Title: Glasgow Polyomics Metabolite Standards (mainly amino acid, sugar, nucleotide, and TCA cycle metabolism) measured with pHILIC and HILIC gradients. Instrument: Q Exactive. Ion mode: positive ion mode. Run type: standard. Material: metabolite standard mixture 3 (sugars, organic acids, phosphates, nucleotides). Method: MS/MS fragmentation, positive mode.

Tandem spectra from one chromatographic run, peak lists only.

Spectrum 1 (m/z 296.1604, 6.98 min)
mass:
53.0390; 55.0182; 79.0543; 80.0495; 82.0652; 83.0491; 91.0543; 95.0491; 96.0444; 99.0553; 100.0394; 108.0444; 121.0648; 125.0710; 146.0600; 172.0972; 279.1163; 296.1600
rel_int:
47; 14; 17; 76; 83; 22; 28; 22; 18; 26; 40; 92; 27; 100; 18; 18; 15; 14

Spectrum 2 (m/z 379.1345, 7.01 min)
mass:
53.0026; 56.0498; 84.0444; 85.0284; 102.0550; 130.0499; 144.0656; 148.0604; 172.0604; 190.0710
rel_int:
1; 11; 100; 2; 11; 50; 3; 7; 4; 3

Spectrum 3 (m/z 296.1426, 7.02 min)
mass:
53.0390; 65.0387; 79.0542; 80.0495; 82.0651; 91.0543; 93.0699; 96.0444; 97.0107; 99.0552; 100.0393; 108.0444; 118.0651; 121.0648; 125.0056; 125.0711; 146.0599; 279.1163
rel_int:
52; 22; 29; 79; 68; 44; 24; 22; 28; 22; 34; 94; 22; 42; 21; 100; 35; 32

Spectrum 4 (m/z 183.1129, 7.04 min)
mass:
53.0390; 55.0182; 55.0546; 56.0499; 67.0418; 79.0541; 80.0495; 81.0574; 82.0652; 95.0492; 98.0601; 98.9843; 105.0336; 108.0444; 124.0758; 125.0711; 166.0865; 183.1131
rel_int:
28; 5; 4; 4; 4; 2; 37; 4; 65; 3; 4; 4; 20; 100; 3; 91; 32; 16

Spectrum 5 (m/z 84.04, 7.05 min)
mass:
53.0027; 53.9978; 55.0546; 56.0499; 59.0494; 80.1142
rel_int:
41; 1; 1; 100; 1; 1

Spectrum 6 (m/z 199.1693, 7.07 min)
mass:
53.0026; 55.0546; 57.0702; 67.0544; 69.0700; 71.0492; 74.0964; 83.0855; 111.1169
rel_int:
12; 19; 2; 1; 100; 2; 1; 3; 34

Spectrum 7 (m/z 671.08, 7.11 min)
mass:
89.0598; 90.1115; 94.9229; 152.0319; 184.0035; 186.0199; 217.9916; 259.0184; 305.0233; 346.9604; 347.0340; 591.8983
rel_int:
3; 3; 2; 36; 20; 12; 54; 6; 16; 4; 100; 3

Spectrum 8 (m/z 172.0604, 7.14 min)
mass:
53.0026; 56.0498; 84.0444; 85.0478; 102.0549; 130.0499
rel_int:
1; 12; 100; 2; 10; 39

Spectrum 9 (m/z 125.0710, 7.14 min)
mass:
53.0026; 53.0390; 56.0499; 67.0418; 80.0495; 82.0652; 96.0444; 108.0444; 123.0554; 125.0711
rel_int:
2; 10; 5; 2; 47; 11; 4; 100; 10; 12

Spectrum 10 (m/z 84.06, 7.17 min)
mass:
53.0026; 53.9978; 56.0498
rel_int:
36; 2; 100

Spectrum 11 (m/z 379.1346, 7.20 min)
mass:
56.0498; 84.0444; 85.0284; 102.0550; 130.0499; 144.0657; 148.0605; 172.0604; 190.0710
rel_int:
11; 100; 1; 13; 54; 2; 7; 5; 3

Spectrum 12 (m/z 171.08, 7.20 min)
mass:
53.0026; 56.0498; 84.0444; 130.0499
rel_int:
2; 13; 100; 31

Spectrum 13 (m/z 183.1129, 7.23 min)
mass:
53.0390; 55.0182; 55.0546; 56.0498; 67.0418; 80.0494; 81.0574; 82.0651; 96.0443; 96.0807; 97.0649; 98.0601; 108.0444; 123.0439; 124.0757; 125.0710; 166.0863; 183.1129
rel_int:
25; 4; 3; 4; 4; 42; 3; 68; 2; 2; 3; 4; 99; 3; 3; 100; 30; 15

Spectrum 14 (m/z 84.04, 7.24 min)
mass:
53.0026; 53.9978; 55.0546; 56.0498; 57.0702
rel_int:
55; 3; 2; 100; 1

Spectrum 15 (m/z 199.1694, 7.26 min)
mass:
53.0026; 55.0546; 57.0703; 67.0544; 69.0700; 71.0492; 83.0855; 111.1169
rel_int:
11; 19; 2; 2; 100; 2; 4; 31

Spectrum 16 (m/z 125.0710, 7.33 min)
mass:
53.0026; 53.0390; 55.0546; 56.0498; 57.0451; 65.0388; 67.0418; 70.0288; 80.0495; 81.0335; 81.0573; 82.0288; 82.0652; 96.0444; 98.0601; 108.0444; 123.0553; 125.0710
rel_int:
3; 15; 2; 7; 3; 2; 5; 3; 62; 3; 2; 3; 26; 5; 9; 100; 9; 26

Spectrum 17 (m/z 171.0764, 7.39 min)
mass:
53.0026; 56.0498; 84.0444; 130.0499
rel_int:
2; 13; 100; 33

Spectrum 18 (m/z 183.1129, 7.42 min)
mass:
53.0390; 54.0342; 55.0182; 55.0546; 56.0499; 67.0418; 70.0288; 79.0543; 80.0495; 82.0652; 97.0649; 98.0602; 108.0444; 123.0441; 124.0758; 125.0711; 166.0864; 183.1130
rel_int:
22; 3; 4; 3; 4; 4; 2; 2; 39; 73; 2; 5; 100; 3; 2; 98; 29; 17

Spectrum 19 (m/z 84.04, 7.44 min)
mass:
53.0026; 53.9978; 56.0499; 74.9856
rel_int:
63; 8; 100; 1

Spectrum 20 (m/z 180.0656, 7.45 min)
mass:
51.0233; 53.0390; 55.0181; 77.0385; 81.0335; 95.0492; 105.0336; 152.0623
rel_int:
5; 37; 1; 3; 4; 10; 100; 1

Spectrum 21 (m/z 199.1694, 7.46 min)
mass:
53.0026; 53.0390; 55.0546; 57.0702; 67.0544; 69.0700; 71.0493; 83.0856; 111.1169
rel_int:
13; 1; 20; 2; 2; 100; 2; 4; 31

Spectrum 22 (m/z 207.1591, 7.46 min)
mass:
53.0026; 55.0546; 57.0702; 59.0495; 73.0649; 80.0496; 82.0651; 83.0855; 89.0597; 101.0962; 102.0455; 107.0704; 108.0445; 125.0712; 130.0867; 133.0860; 145.1223; 151.0968
rel_int:
8; 26; 59; 1; 6; 6; 5; 6; 100; 11; 2; 6; 2; 3; 2; 8; 1; 2

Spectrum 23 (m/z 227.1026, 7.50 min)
mass:
56.0499; 80.0495; 81.0574; 82.0652; 85.0285; 94.0652; 96.0444; 108.0444; 110.0602; 122.0601; 123.0554; 138.0551; 140.0708; 164.0707; 166.0865; 168.0657; 192.0656; 209.0923
rel_int:
51; 100; 29; 20; 31; 33; 13; 18; 26; 23; 25; 15; 14; 18; 24; 62; 42; 87

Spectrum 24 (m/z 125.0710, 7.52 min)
mass:
53.0026; 53.0390; 54.0342; 55.0546; 56.0499; 57.0451; 65.0388; 67.0418; 70.0288; 80.0495; 81.0574; 82.0288; 82.0652; 96.0444; 98.0601; 108.0444; 123.0554; 125.0711
rel_int:
3; 14; 3; 5; 9; 3; 5; 13; 3; 100; 4; 2; 74; 4; 10; 77; 8; 23

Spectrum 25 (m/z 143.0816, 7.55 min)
mass:
53.0390; 54.0342; 55.0183; 56.0499; 57.0339; 67.0418; 70.0289; 80.0495; 82.0652; 84.0445; 96.0444; 98.0602; 100.0393; 108.0445; 123.0555; 125.0711; 126.0551; 143.0817
rel_int:
11; 5; 5; 28; 10; 6; 23; 48; 70; 100; 3; 10; 5; 60; 3; 95; 35; 15

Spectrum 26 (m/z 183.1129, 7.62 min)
mass:
53.0390; 54.0342; 55.0182; 55.0546; 56.0499; 67.0418; 79.0544; 80.0495; 81.0574; 82.0652; 96.0445; 97.0648; 98.0601; 108.0444; 124.0758; 125.0710; 166.0864; 183.1130
rel_int:
22; 3; 5; 2; 3; 5; 2; 43; 3; 70; 3; 3; 4; 100; 3; 97; 32; 14

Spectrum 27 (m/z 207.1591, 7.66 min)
mass:
53.0026; 55.0546; 57.0702; 59.0495; 73.0649; 80.0495; 82.0651; 83.0685; 83.0855; 89.0598; 101.0962; 102.0455; 107.0703; 108.0446; 125.0709; 130.0865; 133.0860; 151.0968
rel_int:
7; 26; 53; 2; 2; 5; 7; 2; 7; 100; 13; 2; 5; 2; 8; 5; 7; 5

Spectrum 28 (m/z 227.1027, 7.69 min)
mass:
56.0498; 80.0495; 81.0573; 82.0652; 85.0284; 94.0652; 108.0444; 108.0808; 110.0601; 122.0600; 123.0554; 138.0550; 140.0706; 166.0864; 168.0656; 192.0655; 209.0922; 210.0762
rel_int:
58; 100; 30; 22; 35; 38; 22; 14; 28; 22; 22; 16; 17; 23; 63; 38; 95; 16

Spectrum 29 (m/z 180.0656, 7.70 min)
mass:
51.0233; 53.0390; 55.0181; 77.0385; 81.0334; 95.0491; 105.0335; 110.0599; 138.0915; 152.0621
rel_int:
5; 36; 1; 4; 2; 9; 100; 1; 1; 1

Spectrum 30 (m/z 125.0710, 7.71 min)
mass:
53.0026; 53.0390; 55.0182; 55.0546; 56.0499; 65.0388; 67.0418; 80.0495; 81.0574; 82.0652; 96.0444; 98.0602; 108.0444; 123.0554; 125.0710
rel_int:
2; 13; 2; 3; 7; 2; 6; 75; 3; 42; 4; 4; 100; 10; 13
